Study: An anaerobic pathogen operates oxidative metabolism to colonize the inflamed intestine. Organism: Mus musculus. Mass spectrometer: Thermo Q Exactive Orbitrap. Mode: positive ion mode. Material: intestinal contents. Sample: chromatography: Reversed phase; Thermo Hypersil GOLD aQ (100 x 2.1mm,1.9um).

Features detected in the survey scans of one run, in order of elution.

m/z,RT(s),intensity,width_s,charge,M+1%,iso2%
248.1604,56,1.6e6,4,-,-,-
309.1654,56,1.5e6,3,1,19,-
97.9915,56,1.2e6,4,-,-,-
246.1560,56,1.1e6,5,-,-,-
174.1601,56,8.4e5,7,-,-,-
148.1162,56,3.9e6,3,1,5,-
232.1404,56,1.8e6,4,-,-,-
124.0869,56,1.6e6,6,-,-,-
283.1400,56,1.1e6,3,-,-,-
133.0972,56,1.1e6,3,-,-,-
251.1601,56,7.5e5,5,-,-,-
218.1863,56,7.4e5,6,-,-,-
168.0768,56,6.2e6,3,-,-,-
156.0768,56,2.3e6,4,1,10,-
129.1022,56,1.3e6,4,-,-,-
198.0874,56,8.7e5,2,-,-,-
131.1292,57,3.3e6,3,1,7,-
215.0877,57,1.6e6,3,1,12,-
265.1117,57,1.3e6,3,-,-,-
182.0925,57,1.1e6,4,-,-,-
116.0705,57,8.4e5,3,-,-,-
231.0652,57,7.9e5,3,-,-,-
90.9770,57,5.4e6,1,-,-,-
112.0868,57,3.7e6,6,1,6,-
234.1812,57,9.0e5,5,-,-,-
238.1550,57,1.9e6,6,1,15,-
237.0696,57,8.2e5,2,-,-,-
152.9471,57,7.4e5,2,-,-,-
204.9571,58,2.7e6,2,1,14,14
220.9346,58,1.4e6,2,-,-,-
272.9443,58,2.3e6,2,1,14,13
288.9181,58,1.5e6,2,1,13,29
340.9317,58,1.2e6,2,-,-,-
408.9190,58,1.0e6,2,-,-,-
82.0268,58,8.6e5,5,-,-,-
424.8925,58,8.5e5,2,-,-,-
304.8963,58,8.3e5,2,-,-,-
288.9219,58,8.0e5,2,-,-,-
169.0948,58,5.3e6,4,-,-,-
191.0767,58,4.2e6,4,-,-,-
